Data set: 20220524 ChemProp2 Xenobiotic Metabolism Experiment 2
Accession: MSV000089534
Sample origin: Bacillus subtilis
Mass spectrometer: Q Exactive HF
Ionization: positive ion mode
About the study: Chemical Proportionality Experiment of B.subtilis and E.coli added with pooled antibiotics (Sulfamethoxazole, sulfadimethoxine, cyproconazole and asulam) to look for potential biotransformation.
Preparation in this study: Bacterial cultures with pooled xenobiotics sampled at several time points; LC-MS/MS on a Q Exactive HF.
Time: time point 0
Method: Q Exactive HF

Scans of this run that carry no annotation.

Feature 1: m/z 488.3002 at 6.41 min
(57.0705 | 12)
(74.0970 | 100)
(80.9484 | 2)
(90.9770 | 2)
(119.0856 | 26)
(135.0802 | 4)
(303.3169 | 2)

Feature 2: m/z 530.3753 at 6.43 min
(57.0705 | 11)
(74.0969 | 100)
(289.0989 | 3)
(345.1603 | 11)
(401.2234 | 34)
(457.2849 | 6)

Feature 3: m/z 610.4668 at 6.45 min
(57.0705 | 12)
(74.0969 | 100)
(91.0576 | 4)
(129.0913 | 3)
(149.1813 | 2)
(175.1462 | 2)
(217.8619 | 29)
(237.8257 | 2)
(282.2780 | 6)
(283.2596 | 3)
(285.3102 | 2)
(303.3120 | 3)
(303.3455 | 3)
(354.0123 | 2)

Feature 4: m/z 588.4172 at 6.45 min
(57.0705 | 16)
(74.0970 | 100)
(284.8400 | 5)
(385.1921 | 18)
(441.2548 | 70)
(449.1018 | 5)
(497.3164 | 6)

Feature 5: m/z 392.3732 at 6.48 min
(57.0705 | 11)
(68.0493 | 3)
(71.0867 | 4)
(74.0970 | 100)
(80.9483 | 7)
(159.1140 | 3)
(303.3263 | 11)
(382.2874 | 3)

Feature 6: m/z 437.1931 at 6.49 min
(62.0523 | 4)
(74.0969 | 11)
(220.7685 | 9)
(220.7959 | 21)
(289.3590 | 5)
(315.7166 | 5)
(437.1921 | 100)

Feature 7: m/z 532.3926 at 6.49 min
(53.9978 | 5)
(57.0704 | 10)
(57.9633 | 5)
(74.0969 | 100)
(224.9111 | 11)
(224.9340 | 8)

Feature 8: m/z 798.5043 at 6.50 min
(57.0704 | 16)
(59.0498 | 8)
(72.0090 | 5)
(74.0969 | 100)
(90.9762 | 6)
(216.9237 | 5)
(225.1481 | 33)
(235.1313 | 6)
(235.2618 | 5)
(417.2204 | 7)
(558.5887 | 5)
(649.2407 | 6)

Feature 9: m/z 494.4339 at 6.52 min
(57.0705 | 13)
(74.0969 | 100)
(104.0508 | 5)
(138.0542 | 6)
(155.0810 | 15)
(303.3321 | 14)
(365.2572 | 5)
(434.4850 | 5)

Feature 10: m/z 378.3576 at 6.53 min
(57.0705 | 10)
(74.0970 | 100)
(184.8879 | 10)
(303.3228 | 8)

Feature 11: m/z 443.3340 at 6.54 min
(80.0619 | 4)
(115.9349 | 4)
(160.0757 | 70)
(177.1018 | 24)
(224.9018 | 9)
(224.9244 | 5)
(275.2467 | 4)
(308.3145 | 6)
(348.2401 | 5)
(443.3340 | 100)

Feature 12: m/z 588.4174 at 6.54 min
(57.0705 | 11)
(74.0969 | 100)
(218.0406 | 9)
(291.0772 | 4)
(347.1415 | 6)
(403.2021 | 11)
(459.2654 | 6)

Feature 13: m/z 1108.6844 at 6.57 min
(224.9191 | 17)
(286.1123 | 14)
(289.1494 | 10)
(313.2050 | 7)
(327.2914 | 7)
(365.2527 | 14)
(369.1375 | 13)
(427.8087 | 6)
(453.2457 | 11)
(498.2675 | 14)
(726.5033 | 12)
(766.5003 | 18)
(1090.6754 | 31)
(1108.6841 | 100)

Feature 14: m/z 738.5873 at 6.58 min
(55.0548 | 3)
(57.0705 | 2)
(62.0606 | 10)
(67.0546 | 3)
(72.0449 | 36)
(74.0970 | 5)
(81.0702 | 2)
(95.0859 | 4)
(100.0394 | 3)
(118.0500 | 100)
(219.0397 | 7)
(236.1490 | 7)
(308.2937 | 3)
(339.2897 | 3)

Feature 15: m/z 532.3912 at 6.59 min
(57.0706 | 11)
(74.0969 | 100)
(207.8774 | 5)
(303.3164 | 11)
(448.0233 | 7)
(532.3889 | 10)

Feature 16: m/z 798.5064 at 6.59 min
(57.0706 | 23)
(74.0969 | 100)
(88.9753 | 4)
(211.1321 | 23)
(303.3170 | 10)
(361.1544 | 15)
(417.2204 | 11)
(473.2818 | 14)
(522.3773 | 4)
(568.8898 | 4)
(575.2128 | 4)

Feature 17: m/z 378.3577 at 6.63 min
(57.0705 | 11)
(74.0970 | 100)
(116.9902 | 4)
(184.8891 | 10)
(303.3366 | 12)

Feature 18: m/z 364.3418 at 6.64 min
(57.0706 | 12)
(74.0970 | 100)
(89.0603 | 5)
(90.9772 | 8)
(217.7974 | 53)
(282.2354 | 4)
(303.3402 | 5)

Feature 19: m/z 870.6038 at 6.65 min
(69.0703 | 3)
(73.0290 | 13)
(81.0702 | 3)
(95.0857 | 4)
(101.0237 | 8)
(123.0240 | 3)
(303.3221 | 3)
(367.2870 | 6)
(435.2706 | 2)
(439.3072 | 6)
(461.2873 | 22)
(603.5359 | 3)
(625.5116 | 3)
(743.5424 | 100)

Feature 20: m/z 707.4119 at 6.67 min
(57.0705 | 6)
(74.0971 | 27)
(95.9161 | 5)
(133.0646 | 100)
(303.3333 | 9)
(491.0293 | 5)
(557.3413 | 40)
(707.4082 | 89)

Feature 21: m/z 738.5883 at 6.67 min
(62.0607 | 10)
(67.0549 | 2)
(69.0703 | 3)
(72.0449 | 36)
(74.0970 | 8)
(81.0700 | 3)
(83.0860 | 3)
(95.0857 | 3)
(97.1014 | 3)
(100.0394 | 3)
(118.0499 | 100)
(219.0383 | 11)
(236.1485 | 5)
(308.2940 | 3)

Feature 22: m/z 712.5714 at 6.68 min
(57.0706 | 4)
(62.0606 | 11)
(72.0449 | 38)
(74.0971 | 15)
(81.0702 | 4)
(85.1017 | 3)
(95.0858 | 4)
(100.0393 | 3)
(118.0499 | 100)
(137.1749 | 2)
(303.3300 | 10)
(487.8786 | 3)

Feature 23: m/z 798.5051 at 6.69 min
(57.0705 | 18)
(74.0970 | 100)
(119.0854 | 3)
(179.0694 | 3)
(199.1112 | 6)
(207.1375 | 4)
(217.1214 | 10)
(235.1329 | 11)
(249.0305 | 3)
(303.3235 | 3)
(305.0925 | 5)
(361.1563 | 11)
(417.2169 | 7)
(473.2792 | 3)

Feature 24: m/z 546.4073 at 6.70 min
(57.0705 | 10)
(60.0450 | 8)
(74.0969 | 100)
(80.9481 | 5)
(81.0703 | 4)
(90.9772 | 4)
(95.0857 | 5)
(109.1012 | 4)
(119.0853 | 8)
(219.2036 | 11)
(305.1296 | 7)
(361.1926 | 17)
(417.2555 | 9)
(528.4788 | 14)

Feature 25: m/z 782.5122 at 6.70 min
(57.0705 | 15)
(60.0813 | 3)
(74.0969 | 100)
(104.1073 | 25)
(105.1107 | 6)
(132.1019 | 5)
(167.1065 | 6)
(177.1271 | 7)
(179.1066 | 9)
(191.1430 | 5)
(195.1378 | 4)
(201.1273 | 4)
(219.1377 | 11)
(237.1481 | 30)

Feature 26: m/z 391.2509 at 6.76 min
(227.0218 | 41)
(239.0576 | 33)
(243.0174 | 35)
(253.0733 | 49)
(255.0527 | 55)
(257.0322 | 38)
(269.0683 | 43)
(281.1055 | 75)
(285.0636 | 50)
(297.1000 | 87)
(313.0947 | 100)
(323.1519 | 64)
(339.1466 | 65)
(391.2498 | 79)

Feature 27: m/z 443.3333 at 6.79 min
(57.0705 | 29)
(98.9438 | 4)
(122.0236 | 4)
(141.1301 | 4)
(209.1431 | 5)
(224.9070 | 12)
(235.7891 | 4)
(275.0825 | 38)
(331.1450 | 80)
(387.2074 | 81)
(443.3327 | 100)

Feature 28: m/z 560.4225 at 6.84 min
(57.0705 | 13)
(74.0969 | 100)
(84.0714 | 2)
(186.9013 | 2)
(218.1426 | 25)
(263.0815 | 7)
(303.3296 | 4)
(319.1446 | 12)
(375.2076 | 33)
(431.2698 | 14)
(431.6725 | 2)
(487.3276 | 5)
(515.3255 | 2)

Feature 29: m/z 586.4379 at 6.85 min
(57.0705 | 13)
(74.0969 | 100)
(289.0979 | 2)
(345.1609 | 11)
(401.2235 | 17)
(457.2861 | 39)
(513.3474 | 12)

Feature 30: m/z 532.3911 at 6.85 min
(57.0705 | 12)
(74.0969 | 100)
(217.7635 | 20)
(303.3383 | 4)

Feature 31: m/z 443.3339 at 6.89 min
(53.9177 | 4)
(113.8932 | 4)
(133.0758 | 4)
(217.8815 | 13)
(217.9075 | 41)
(303.3449 | 5)
(378.1068 | 4)
(421.1213 | 5)
(443.3348 | 100)

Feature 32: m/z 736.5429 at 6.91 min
(57.0706 | 15)
(59.0498 | 2)
(74.0970 | 100)
(81.0010 | 2)
(104.0938 | 2)
(251.0546 | 2)
(383.1400 | 6)
(439.2021 | 6)
(495.2650 | 12)
(551.3243 | 7)
(607.3910 | 3)

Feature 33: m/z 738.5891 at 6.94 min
(62.0608 | 8)
(69.0705 | 3)
(72.0449 | 35)
(74.0970 | 11)
(81.0705 | 4)
(83.0858 | 3)
(95.0856 | 3)
(118.0500 | 100)
(217.8431 | 15)
(217.8691 | 4)
(236.1490 | 5)
(303.3228 | 3)
(339.2892 | 3)
(500.3940 | 3)

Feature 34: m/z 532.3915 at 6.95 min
(57.0705 | 12)
(74.0970 | 100)
(218.1420 | 24)
(303.3342 | 4)
(532.3908 | 4)

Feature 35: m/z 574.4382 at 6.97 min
(57.0705 | 13)
(74.0969 | 100)
(277.0991 | 9)
(303.3280 | 4)
(333.1604 | 19)
(389.2235 | 41)
(445.2864 | 19)
(501.3480 | 6)

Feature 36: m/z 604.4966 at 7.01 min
(57.0705 | 15)
(74.0969 | 100)
(80.9481 | 11)
(216.9243 | 5)
(303.3080 | 5)
(331.1751 | 5)
(403.4169 | 4)
(508.0971 | 5)
(513.7827 | 5)

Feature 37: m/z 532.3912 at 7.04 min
(57.0704 | 10)
(74.0970 | 100)
(219.2043 | 22)
(532.3873 | 4)

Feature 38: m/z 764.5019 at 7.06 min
(57.0705 | 11)
(58.0660 | 5)
(74.0970 | 100)
(107.8927 | 5)
(191.1423 | 6)
(199.9002 | 4)
(224.9061 | 11)
(236.1493 | 27)
(301.8943 | 5)
(482.3851 | 8)
(500.3922 | 11)
(663.6277 | 5)

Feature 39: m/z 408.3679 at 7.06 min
(57.0705 | 13)
(74.0969 | 100)
(87.1184 | 5)
(303.3320 | 12)

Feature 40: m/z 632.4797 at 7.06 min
(57.0706 | 20)
(74.0970 | 60)
(118.9403 | 4)
(218.1381 | 44)
(272.2938 | 4)
(284.1545 | 4)
(303.3269 | 8)
(317.1296 | 24)
(357.0038 | 4)
(373.1923 | 61)
(429.2552 | 100)
(485.3177 | 97)
(541.3807 | 22)

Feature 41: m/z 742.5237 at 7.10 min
(57.0705 | 13)
(57.8936 | 3)
(74.0970 | 100)
(90.9774 | 4)
(133.0647 | 14)
(216.9225 | 4)
(303.3181 | 6)

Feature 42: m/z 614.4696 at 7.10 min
(57.0705 | 15)
(74.0970 | 100)
(80.9482 | 3)
(89.0599 | 3)
(90.9768 | 3)
(216.9224 | 3)
(317.1295 | 4)
(373.1920 | 16)
(429.2550 | 30)
(485.3170 | 44)
(541.3799 | 16)

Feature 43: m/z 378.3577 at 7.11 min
(57.0705 | 6)
(74.0969 | 100)
(184.8880 | 7)
(218.9968 | 10)
(219.0231 | 27)
(303.3405 | 5)

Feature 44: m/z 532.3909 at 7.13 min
(57.0704 | 10)
(74.0969 | 100)
(85.9869 | 3)
(157.1870 | 2)
(219.1917 | 7)
(219.2181 | 12)
(250.1009 | 3)
(303.3379 | 4)
(532.3878 | 7)

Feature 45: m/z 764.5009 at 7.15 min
(57.0705 | 21)
(74.0970 | 100)
(163.0750 | 12)
(191.1063 | 8)
(219.1373 | 20)
(220.2457 | 10)
(236.1480 | 7)
(305.0934 | 3)
(361.1548 | 6)
(417.2160 | 4)
(500.3925 | 5)

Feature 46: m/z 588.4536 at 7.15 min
(57.0705 | 16)
(74.0969 | 100)
(119.0856 | 34)
(141.0007 | 2)
(291.1148 | 6)
(303.3303 | 6)
(347.1768 | 17)
(353.2242 | 5)
(403.2387 | 36)
(459.3027 | 17)
(515.3606 | 4)

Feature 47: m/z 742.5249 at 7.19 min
(57.0706 | 13)
(74.0969 | 100)
(133.0647 | 10)

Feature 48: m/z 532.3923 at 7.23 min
(57.0704 | 11)
(74.0970 | 100)
(90.9527 | 3)
(91.9645 | 3)
(219.1954 | 20)
(251.0458 | 3)
(303.3401 | 3)
(364.1740 | 5)
(532.3885 | 3)

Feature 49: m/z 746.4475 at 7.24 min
(57.0704 | 12)
(69.0340 | 3)
(74.0969 | 100)
(81.0336 | 3)
(111.0435 | 5)
(133.0646 | 25)
(135.0027 | 4)
(279.1785 | 6)
(282.9782 | 3)
(303.3227 | 7)

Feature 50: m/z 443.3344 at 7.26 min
(60.0012 | 5)
(78.9578 | 4)
(95.0444 | 5)
(173.8114 | 5)
(217.8225 | 10)
(217.8482 | 51)
(224.9173 | 4)
(303.3369 | 10)
(443.3336 | 100)

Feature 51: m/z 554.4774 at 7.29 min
(57.0705 | 11)
(74.0970 | 100)
(83.9176 | 5)
(135.8710 | 6)
(224.9021 | 12)
(273.7812 | 6)
(300.9722 | 5)
(363.6644 | 6)
(472.0425 | 5)

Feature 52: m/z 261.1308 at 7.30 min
(114.9771 | 5)
(135.0023 | 10)
(136.0737 | 5)
(224.9000 | 13)
(261.1304 | 100)

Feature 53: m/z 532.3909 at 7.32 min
(57.0704 | 12)
(65.0888 | 3)
(74.0970 | 100)
(90.9762 | 2)
(219.1971 | 20)
(303.3314 | 3)
(532.3839 | 7)

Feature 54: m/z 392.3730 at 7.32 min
(57.0706 | 11)
(74.0970 | 100)
(80.9482 | 6)
(129.9872 | 6)

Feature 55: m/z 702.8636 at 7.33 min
(57.0707 | 6)
(74.0970 | 7)
(90.9769 | 61)
(109.1402 | 6)
(150.8200 | 6)
(158.0700 | 6)
(158.9641 | 59)
(184.0169 | 6)
(195.1080 | 7)
(226.9512 | 100)
(303.3140 | 13)
(303.3493 | 8)
(530.6050 | 7)

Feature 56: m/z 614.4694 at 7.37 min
(57.0705 | 17)
(74.0970 | 100)
(80.9481 | 2)
(89.0599 | 3)
(90.9767 | 2)
(216.9222 | 3)
(219.0060 | 6)
(317.1301 | 9)
(373.1924 | 18)
(429.2551 | 31)
(485.3172 | 21)
(541.3751 | 5)

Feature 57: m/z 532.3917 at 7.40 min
(57.0704 | 10)
(74.0969 | 100)
(102.8635 | 3)
(219.1990 | 25)
(303.3341 | 5)
(532.3845 | 4)

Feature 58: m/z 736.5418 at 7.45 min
(57.0705 | 16)
(74.0969 | 100)
(162.1411 | 2)
(269.1207 | 2)
(275.2361 | 2)
(303.3340 | 6)
(367.3417 | 2)
(369.4170 | 2)
(383.1380 | 4)
(439.2018 | 11)
(495.2660 | 19)
(551.3279 | 40)
(607.3903 | 16)
(663.4536 | 10)

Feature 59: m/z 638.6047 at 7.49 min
(57.0705 | 11)
(71.0862 | 6)
(74.0969 | 21)
(95.0860 | 5)
(218.8010 | 8)
(218.8269 | 23)
(281.2945 | 6)
(282.2787 | 17)
(283.2627 | 100)
(309.3266 | 7)
(310.3099 | 23)
(311.2938 | 86)
(327.3381 | 6)
(638.6006 | 14)

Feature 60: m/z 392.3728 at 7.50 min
(57.0704 | 12)
(62.9823 | 4)
(74.0969 | 100)
(80.9484 | 7)
(129.9881 | 5)
(137.8579 | 5)
(303.3385 | 9)
